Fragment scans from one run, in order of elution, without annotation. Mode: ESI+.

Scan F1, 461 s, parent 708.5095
708.5099	1.00
663.4490	0.79
607.3895	0.32
551.3235	0.26
495.2674	0.19

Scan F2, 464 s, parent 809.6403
809.6465	1.00
750.5791	0.24
750.5545	0.09
626.6224	0.15
626.5806	0.13
603.5359	0.03

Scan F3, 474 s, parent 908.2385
908.2377	1.00
519.1387	0.03
503.1075	0.02
445.1196	0.19
429.0881	0.12
371.1010	0.28
359.0296	0.01
355.0690	0.27
341.0180	0.07
299.0620	0.02
297.0824	0.03
281.0509	0.06
266.9991	0.02
223.0634	0.02

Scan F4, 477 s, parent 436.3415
436.3394	0.64
419.3315	0.06
419.3073	0.24
391.2881	0.90
316.0021	0.05
289.9884	0.09
271.9772	0.16
167.0328	0.13
149.0238	1.00
113.1353	0.11

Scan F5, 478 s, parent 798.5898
391.2836	1.00
279.1600	0.13
261.1496	0.04
167.0338	0.06
149.0229	0.17

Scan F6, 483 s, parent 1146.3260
1146.3236	1.00
1111.2886	0.27
1095.2546	0.03
577.1261	0.03
519.1387	0.05
503.1074	0.10
445.1202	0.23
429.0889	0.25
371.1019	0.29
355.0703	0.26
341.0184	0.07
297.0822	0.02
281.0514	0.07
221.0845	0.02

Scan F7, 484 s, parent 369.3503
266.9805	1.00
221.0078	0.04
192.9613	0.08
182.9627	0.09
164.9531	0.38
147.1162	0.04
81.0720	0.04

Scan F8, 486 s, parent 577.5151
577.5210	1.00
413.2659	0.19
412.8270	0.09
236.2390	0.05
88.1124	0.01

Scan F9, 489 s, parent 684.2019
684.1997	1.00
429.0879	0.30
400.9832	0.02
359.0265	0.03
355.0695	0.12
341.0174	0.18
295.1044	0.02
281.0504	0.03
266.9989	0.02
221.0837	0.05
207.0330	0.02

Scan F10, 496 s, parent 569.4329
569.4378	1.00
509.2207	0.08
439.0528	0.05

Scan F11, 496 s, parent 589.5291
589.5303	1.00
59.0631	0.35

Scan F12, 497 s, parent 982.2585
982.2562	1.00
519.1397	0.03
503.1054	0.02
445.1203	0.14
429.0887	0.10
371.1013	0.24
355.0699	0.18
341.0181	0.04
299.0625	0.01
297.0826	0.02
281.0511	0.04
266.9999	0.01
223.0647	0.01

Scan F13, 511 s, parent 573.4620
573.4669	1.00
469.0815	0.05
440.3737	0.10
415.2644	0.07
409.0255	0.09
183.1904	0.02
182.1880	0.03
59.0720	0.08
59.0634	0.22

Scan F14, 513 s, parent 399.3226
399.3206	0.90
381.3175	0.25
356.9821	0.19
339.0154	0.27
338.9669	1.00
336.9809	0.08
299.1721	0.16
299.1571	0.34
278.9412	0.13
274.9731	0.09
256.9661	0.39
234.8960	0.15
214.9550	0.21
199.0687	0.18

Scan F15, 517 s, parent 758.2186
758.2211	1.00
503.1070	0.13
429.0882	0.09
415.0359	0.05
359.0290	0.01
355.0699	0.05
341.0171	0.06
326.9659	0.01
299.0615	0.03
295.1032	0.01
281.0504	0.12
221.0832	0.03
207.0318	0.01
147.0658	0.01

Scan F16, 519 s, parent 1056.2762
1056.2748	1.00
519.1401	0.03
503.1049	0.02
445.1190	0.12
429.0880	0.08
415.0389	0.01
371.1008	0.18
355.0690	0.13
341.0183	0.03
299.0605	0.01
297.0817	0.01
281.0507	0.02
266.9984	0.01

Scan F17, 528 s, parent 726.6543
726.6596	1.00
685.4313	0.17
336.1285	0.03
335.1277	0.04
319.2773	0.02
88.1130	0.42

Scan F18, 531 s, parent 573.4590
573.4617	1.00
415.2798	0.06
182.1917	0.05
59.0630	0.28

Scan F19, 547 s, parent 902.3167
902.3163	1.00
842.0195	0.04
784.6287	0.04
738.1669	0.08
735.9752	0.04
88.1119	0.66

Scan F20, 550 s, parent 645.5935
645.5898	1.00
463.3890	0.22
369.3531	0.10
281.1911	0.15
183.2076	0.13
98.9851	0.11
85.1024	0.04
71.0881	0.03

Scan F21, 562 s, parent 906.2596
906.2578	1.00
889.2313	0.01
503.1069	0.02
429.0878	0.20
415.0369	0.01
359.0273	0.01
355.0696	0.13
341.0181	0.04
299.0615	0.01
295.1027	0.01
281.0507	0.03
221.0842	0.03

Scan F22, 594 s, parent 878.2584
878.2520	1.00
503.1039	0.09
445.1175	0.33
429.0859	0.39
371.1014	0.66
359.0357	0.07
355.0697	0.83
341.0129	0.20
299.0581	0.08
297.0828	0.15
281.0509	0.33
268.9825	0.05
267.0003	0.10
223.0618	0.11

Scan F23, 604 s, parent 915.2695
915.2808	0.74
897.7686	0.11
855.0546	0.22
853.1882	0.16
853.0790	0.38
813.0416	0.16
603.5338	1.00
429.0849	0.33
371.1057	0.41
359.0287	0.11
355.0891	0.16
355.0669	0.95
281.0509	0.31
88.1135	0.28

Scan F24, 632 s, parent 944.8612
944.8587	1.00
926.8817	0.02
884.7228	0.02
884.5575	0.03
884.5066	0.03
882.5831	0.02
866.5392	0.08
769.5424	0.02
563.5042	0.02
277.2281	0.01
102.1316	0.01
88.1138	0.12
88.0723	0.01
59.0656	0.01

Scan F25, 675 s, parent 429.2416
429.2376	1.00
383.3335	0.13
369.2053	0.14
309.1704	0.05
102.1285	0.07
88.1127	0.05

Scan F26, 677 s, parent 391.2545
279.1588	0.08
167.0334	0.14
149.0230	1.00

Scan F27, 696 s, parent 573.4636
573.4668	1.00
182.1897	0.05
59.0627	0.21

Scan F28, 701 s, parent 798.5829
798.5834	0.13
391.2841	1.00
279.1589	0.09
167.0331	0.06
149.0230	0.20

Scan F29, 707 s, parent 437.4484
437.4525	0.23
420.3253	0.28
395.2095	0.09
392.2813	0.12
377.2451	0.23
377.0549	0.09
334.9942	0.07
316.9806	0.10
274.9747	0.22
256.9643	1.00
167.0387	0.07
150.0251	0.10
149.0230	0.18
88.1126	0.45

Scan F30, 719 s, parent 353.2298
353.2299	1.00
310.8726	0.01
293.0543	0.01
292.9897	0.02
292.9516	0.01
292.9135	0.01
292.8652	0.01
256.9577	0.01
232.9159	0.01
98.9726	0.01

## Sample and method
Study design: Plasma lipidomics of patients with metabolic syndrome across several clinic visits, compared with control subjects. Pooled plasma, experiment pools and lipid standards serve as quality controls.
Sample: run type: pooled QC
Dataset: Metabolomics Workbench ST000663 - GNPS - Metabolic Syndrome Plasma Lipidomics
